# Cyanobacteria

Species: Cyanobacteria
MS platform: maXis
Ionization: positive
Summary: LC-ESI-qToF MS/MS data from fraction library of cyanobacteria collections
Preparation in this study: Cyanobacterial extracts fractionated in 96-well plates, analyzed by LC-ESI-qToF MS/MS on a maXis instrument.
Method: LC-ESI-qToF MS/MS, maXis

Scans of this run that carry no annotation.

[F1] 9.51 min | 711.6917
# > 30 %
708.4656; 708.9658; 709.4650
# 10–30 %
579.4694; 709.9696
# ≤ 10 %
115.1141; 152.1421; 158.9613; 191.0465; 211.1765; 244.1532; 257.1372; 283.1391; 288.9348; 317.2100; 341.2476; 345.2548; 355.1857; 361.3172; 379.3261; 397.3414; 445.2564; 456.3631; 464.7712; 536.4607; 610.5393; 634.4166; 642.1710; 651.4899; 677.5740; 678.4161; 678.9475; 693.5734; 698.6581; 707.4803; 709.3221

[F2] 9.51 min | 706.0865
# > 30 %
140.9530; 144.0742; 173.1242; 226.9513; 252.0921; 270.1762; 290.0105; 307.2321; 337.1176; 421.2679; 422.2716; 430.9127; 436.9860; 491.0773; 494.5627; 559.3846; 563.3541; 566.8793; 571.6302; 579.4829; 605.3731; 632.4135; 665.4298; 687.4691; 689.5073; 692.4318; 703.4899; 704.4998; 704.5466
# 10–30 %
199.0972; 363.1461; 424.9083; 425.3743; 451.1835; 493.4215; 619.4257

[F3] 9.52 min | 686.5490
# > 30 %
683.9745; 684.4688; 684.9779
# 10–30 %
133.0871; 226.9501; 676.4515; 682.5187; 683.4375; 684.5593
# ≤ 10 %
102.0652; 243.1529; 294.9410; 340.2079; 395.7271; 403.2116; 424.3066; 480.7694; 631.6475; 632.9885; 656.4359; 667.5605; 675.9580; 683.7413

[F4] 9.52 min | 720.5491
# > 30 %
686.4489; 686.9496; 687.4499
# 10–30 %
720.5394
# ≤ 10 %
131.0962; 226.9444; 242.9313; 362.2742; 403.3395; 405.4042; 413.1531; 437.6722; 453.2607; 468.3423; 469.2470; 488.2281; 502.3184; 506.1520; 523.2604; 577.3318; 620.4804; 630.4379; 644.6561; 645.4181; 686.3160; 687.9529; 690.7612; 693.9268; 694.5664; 697.9266; 699.3414; 702.4653; 705.5151; 709.1948; 717.4053; 718.5129

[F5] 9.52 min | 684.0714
# > 30 %
90.8886; 105.1090; 133.0835; 144.0788; 155.1758; 166.0889; 210.1092; 268.1617; 280.2567; 285.1647; 319.1902; 385.7370; 460.8753; 466.5269; 484.2748; 558.7630; 560.3398; 607.9941; 655.5757; 655.8185; 656.5015; 667.5724; 675.4487; 681.4780; 681.5260; 682.0029; 682.4528

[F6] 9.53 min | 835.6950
# > 30 %
184.0733; 226.9493; 583.2496; 832.5616
# 10–30 %
111.0411; 171.0749; 221.9928; 241.1959; 301.2108; 323.0340; 348.1815; 362.1758; 373.2329; 385.1745; 452.3166; 466.2863; 474.3773; 560.8722; 584.2505; 591.4706; 612.5065; 637.4518; 648.4329; 651.3674; 658.4423; 739.0603; 747.5131; 780.3875; 784.8964; 794.6262; 806.0307; 814.4720; 815.4470; 818.6010; 833.4768; 833.5805

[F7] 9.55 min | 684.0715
# > 30 %
179.0727; 230.1116; 243.1433; 265.2564; 297.2450; 298.9146; 311.2660; 314.2324; 326.2747; 422.3151; 429.0313; 443.2341; 445.0540; 465.8390; 516.8980; 525.4196; 527.4283; 529.3605; 568.3751; 568.4794; 591.2764; 621.4963; 621.8734; 638.3206; 640.7258; 653.8983; 655.5631; 666.5707; 667.5681; 675.9656; 680.4843; 681.4051; 681.5010

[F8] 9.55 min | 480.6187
# > 30 %
121.0991; 132.0844; 133.0856; 137.1190; 145.0021; 237.0082; 290.1190; 321.8652; 343.1758; 345.1580; 380.3819; 385.2405; 413.1648; 415.8831; 427.2527; 446.7557; 460.9774; 477.3215; 477.7850; 478.4449; 478.4897; 478.5508

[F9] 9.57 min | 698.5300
# > 30 %
664.4355; 664.9373
# 10–30 %
665.4378
# ≤ 10 %
189.0493; 226.9478; 242.9201; 353.7616; 368.1413; 371.3399; 379.3298; 385.1898; 393.2529; 416.3704; 424.9035; 428.3393; 445.1927; 455.2621; 474.3821; 477.1329; 593.4268; 609.3812; 610.4297; 623.4475; 630.4725; 664.7188; 664.7812; 666.4387; 666.5523; 666.9459; 670.5063; 676.4315; 678.5801; 685.4609; 695.4269; 696.4482; 696.5325

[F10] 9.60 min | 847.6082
# > 30 %
184.0727; 587.4645; 813.4774
# 10–30 %
313.2716; 349.2280; 351.2473; 353.2666; 382.3986; 385.1905; 447.2816; 447.3153; 463.3429; 464.6845; 549.3764; 557.2349; 575.2492; 583.2523; 585.4579; 588.4723; 589.4686; 603.4655; 604.4599; 635.4302; 715.3755; 729.3900; 804.4771; 814.4827; 815.4950; 816.5102; 828.4714; 829.4750; 830.4803; 831.4786; 845.4396; 845.4733; 845.5972

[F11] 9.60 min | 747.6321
# > 30 %
142.0842; 158.9660; 184.0717; 216.1964; 218.0259; 312.2980; 349.1285; 385.2287; 390.2399; 391.0186; 405.2675; 441.2339; 443.7621; 466.5307; 474.3898; 487.3103; 495.3185; 557.3758; 642.4199; 642.9324; 648.3639; 659.4783; 661.4760; 664.4834; 709.9997; 710.3762; 715.4127; 715.8598; 730.5615; 732.5816; 743.4747; 743.5831; 744.5787; 745.4662; 745.5270; 745.6737

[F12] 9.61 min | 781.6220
# > 30 %
185.0403; 201.0359; 236.1482; 253.1004; 260.1447; 288.9300; 301.0892; 315.1078; 373.1038; 375.2480; 385.1887; 387.1604; 451.2714; 469.2064; 495.2969; 567.3094; 595.3386; 637.3907; 642.4277; 712.4885; 751.6185; 763.4800; 777.5457; 778.5730; 779.5084
# 10–30 %
97.0661; 133.1040; 141.0661; 156.0394; 238.1215; 271.0758; 458.3137; 540.3427; 728.5596; 764.5070; 777.9706

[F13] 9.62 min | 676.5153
# > 30 %
642.4227; 642.9262
# 10–30 %
643.4257; 643.9215
# ≤ 10 %
199.1221; 200.9542; 207.1360; 247.9952; 277.1010; 306.2488; 311.2486; 315.1750; 348.1776; 357.2507; 371.1904; 421.2227; 501.3909; 520.2341; 524.3440; 591.3203; 591.4879; 592.4918; 627.6179; 643.3206; 644.4231; 650.4178; 650.8989; 653.3962; 655.3749; 656.4808; 657.4549; 672.6169; 673.5762; 674.4758; 674.5398; 674.5838

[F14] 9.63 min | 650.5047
# > 30 %
620.4133; 620.9117
# 10–30 %
364.1815; 479.3740; 565.2426; 647.4384; 648.4235
# ≤ 10 %
106.0474; 111.1123; 133.9801; 139.1115; 190.1205; 216.0941; 230.0453; 265.1010; 278.2416; 280.2533; 298.1824; 316.1508; 320.2183; 373.2365; 374.2213; 380.3510; 390.3345; 419.3967; 492.3871; 493.2705; 495.1948; 509.4024; 517.1968; 539.0856; 610.5576; 617.4900; 646.9413; 647.9387; 648.4825

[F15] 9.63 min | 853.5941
# > 30 %
184.0735; 236.1477; 494.5555; 851.4555
# 10–30 %
109.0643; 146.9880; 218.1436; 260.1513; 291.1973; 311.1854; 317.2804; 325.1867; 332.1668; 427.3434; 458.2304; 467.5371; 472.2343; 515.4245; 539.2751; 558.2313; 565.1116; 583.2466; 587.4606; 589.4009; 597.2252; 609.4568; 612.4302; 622.7571; 751.8647; 763.4926; 800.5599; 808.0030; 816.4582; 849.5073; 849.7095; 850.5617

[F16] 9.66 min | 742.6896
# > 30 %
236.1513; 260.1476; 332.1678; 388.2339; 428.3310; 446.3441; 447.3533; 500.3538; 514.3672; 528.3911; 542.4039; 612.4417; 613.4451; 641.4813; 706.5579; 707.5701; 722.5564; 723.5692; 724.5640; 740.5679
# 10–30 %
218.1437; 274.1600; 319.1714; 333.1824; 344.2407; 346.1884; 374.2182; 430.2771; 494.3531; 496.3627; 512.3564; 513.3521; 668.5133; 708.5806; 739.4958; 739.5400

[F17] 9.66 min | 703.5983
# > 30 %
432.3701; 474.3746; 670.5258; 671.5252; 700.5728; 701.5790
# 10–30 %
226.9534; 238.1617; 288.2172; 347.6620; 430.9093; 432.2987; 433.3712; 446.3803; 466.5372; 475.3794; 478.1814; 506.4386; 591.3496; 613.4525; 617.6932; 620.4069; 620.9053; 650.7025; 666.5651; 672.5312; 682.5590; 683.5655; 684.5712; 685.4511; 685.5449; 687.4755; 699.5573; 700.6462; 701.3877; 701.4426

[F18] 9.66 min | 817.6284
# > 30 %
132.1074; 184.0767; 353.2639; 591.4943; 592.5033; 814.4776; 815.4919; 815.5512
# 10–30 %
70.9293; 139.1116; 172.1202; 226.1328; 236.1577; 264.2692; 273.1177; 285.0984; 306.1064; 329.2325; 383.2478; 405.3642; 429.2232; 449.9077; 453.2925; 566.3946; 571.3065; 579.2932; 583.4505; 642.9377; 688.4968; 712.5073; 729.5160; 808.1733; 813.4747; 813.5583; 813.6299; 814.5568

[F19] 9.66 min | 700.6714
# > 30 %
432.3685; 474.3760; 664.4398; 670.5253; 671.5193; 682.5579; 698.5424
# 10–30 %
158.9637; 226.9521; 236.1506; 311.2914; 313.2967; 414.2852; 419.2280; 421.1347; 430.3506; 430.9231; 433.3123; 447.3808; 452.3336; 456.3626; 485.2080; 486.3900; 556.1886; 620.9227; 623.2146; 626.5006; 665.9285; 666.5652; 672.5223; 683.5662; 684.5793; 687.4875; 697.3855; 697.5468; 697.5938

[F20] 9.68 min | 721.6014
# > 30 %
435.2828; 451.2764; 507.3039; 706.5621
# 10–30 %
304.2688; 348.2511; 373.2787; 436.2863; 437.2840; 472.3597; 475.3746; 496.3660; 503.3178; 508.3025; 518.3817; 562.4028; 563.3667; 564.3734; 605.4153; 620.9200; 635.4753; 637.4728; 686.4404; 703.4863; 703.5869; 704.4911; 708.5833; 719.4684
# ≤ 10 %
295.1261; 318.2915; 421.2657; 479.3481; 500.4382; 561.4179; 653.1817; 688.5071

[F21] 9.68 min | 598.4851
# > 30 %
199.0943; 288.1792; 289.1867; 395.2908; 587.4149; 595.4273; 595.5570; 595.9136; 596.4240; 596.9244
# 10–30 %
133.0881; 135.1111; 190.1151; 210.1165; 221.1398; 223.9687; 243.1508; 254.1430; 289.6952; 313.2792; 325.2658; 339.2030; 351.2439; 359.2319; 435.2944; 472.8169; 513.4661; 528.3752; 535.2398; 581.3979; 587.9053; 589.3964; 592.3614; 595.5176; 595.8325; 596.6281

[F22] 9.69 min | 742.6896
# > 30 %
236.1497; 260.1518; 311.2535; 332.1658; 344.2397; 444.2853; 446.3499; 500.3565; 529.3961; 600.4451; 612.4439; 613.4554; 614.4525; 640.4735; 706.5537; 708.5695; 722.5554; 723.5580; 740.5604
# 10–30 %
160.0956; 211.2082; 319.1583; 374.2202; 416.2621; 428.3387; 447.3508; 457.2637; 514.3728; 515.3734; 542.3990; 556.4125; 659.4815; 707.5718; 708.9537; 724.5632; 739.5648

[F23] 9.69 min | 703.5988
# > 30 %
430.9109; 432.2886; 432.3678; 435.2840; 452.3462; 474.3757; 598.3817; 600.4574; 601.4540; 620.4034; 626.4980; 627.4990; 670.5269; 671.5363; 682.5592; 683.5648; 687.4891; 688.5001; 700.5690; 701.5754
# 10–30 %
162.1176; 202.1477; 203.2030; 236.1411; 238.1678; 446.3881; 486.3856; 495.5671; 510.2204; 542.5379; 603.4767; 666.5635; 667.5527; 700.4521; 701.3804; 701.4335

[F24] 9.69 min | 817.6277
# > 30 %
184.0718; 298.3167; 474.3751; 580.3091; 587.4465; 591.5002; 592.5070; 641.4317; 730.5240; 814.5624; 815.5623
# 10–30 %
125.0082; 151.0102; 195.0078; 217.1515; 241.0383; 341.0652; 351.2439; 354.2623; 356.2625; 430.1453; 437.2061; 456.2565; 482.3938; 494.5621; 498.3794; 536.3867; 561.7349; 579.2966; 583.4648; 589.5220; 682.8123; 701.3108; 781.4440; 781.5072; 815.5108

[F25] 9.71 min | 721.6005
# > 30 %
435.2859; 436.2894; 507.3015; 605.4226; 647.4174; 648.4274; 706.5549; 708.5717; 719.4875
# 10–30 %
297.1458; 311.2578; 416.2933; 421.2651; 446.3452; 451.2684; 474.3786; 496.3588; 497.3979; 508.3065; 549.3467; 561.4118; 562.4110; 578.3714; 593.3446; 606.4234; 618.4744; 623.4547; 629.4252; 635.4310; 661.4515; 691.0466; 691.4804; 703.4913; 703.5959; 707.5707; 719.9601

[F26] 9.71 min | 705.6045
# > 30 %
313.2810; 435.2856; 529.4973; 600.4567; 601.4500; 687.4886; 688.4902; 703.5005; 703.5500
# 10–30 %
152.0707; 204.1400; 226.9484; 236.2095; 270.2773; 275.1667; 288.3082; 421.2651; 430.8982; 451.1553; 483.3993; 528.4299; 569.3151; 598.9024; 599.4138; 601.4800; 603.3987; 642.3793; 649.4997; 670.5222; 671.5234; 676.2868; 689.4867; 690.5002; 701.5905; 702.5708; 702.6202

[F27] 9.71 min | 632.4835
# > 30 %
598.3965; 598.8978; 599.4011
# ≤ 10 %
362.9293; 503.2856; 599.8995; 600.4014; 606.3820; 609.8892; 628.9031; 629.3855; 630.4342; 630.5868

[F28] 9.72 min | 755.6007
# > 30 %
315.1034; 469.2780; 541.2991; 542.2983
# 10–30 %
104.1117; 178.1102; 357.1510; 358.1481; 373.1130; 380.3114; 405.3011; 406.3001; 429.1739; 430.1754; 439.3900; 470.2752; 471.2780; 486.2734; 499.2591; 543.3030; 583.3362; 613.3638; 655.4672; 656.4789; 751.5385; 752.5453; 753.5396; 753.5958
# ≤ 10 %
105.0722; 157.0453; 186.0111; 309.2719; 332.3337; 381.3412; 460.4566; 476.4205

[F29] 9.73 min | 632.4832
# > 30 %
598.3967; 598.9025; 599.3991
# ≤ 10 %
109.0747; 123.1154; 166.0888; 226.9514; 226.9772; 268.2039; 284.2916; 289.2583; 320.2539; 362.9207; 399.2497; 400.7260; 430.9182; 494.7565; 503.2982; 562.3525; 584.8399; 597.9045; 597.9872; 598.6135; 598.8098; 599.5496; 599.9010; 600.1724; 600.4073; 601.9056; 620.1332; 628.8876; 629.4183; 629.5935; 629.8732; 630.3626; 630.8673

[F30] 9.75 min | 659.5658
# > 30 %
109.1037; 133.0972; 202.0982; 208.0624; 254.2478; 328.2330; 344.0833; 371.3284; 394.2756; 422.4257; 439.2511; 472.2775; 483.3642; 499.2768; 499.3346; 563.2683; 564.2604; 576.3954; 577.3872; 608.3668; 609.4273; 620.4107; 620.8866; 628.4008; 628.4457; 640.8722; 645.4794; 653.4305; 656.4266; 656.6542; 656.9091; 657.4030; 657.4523; 657.7407; 657.9244; 659.5683
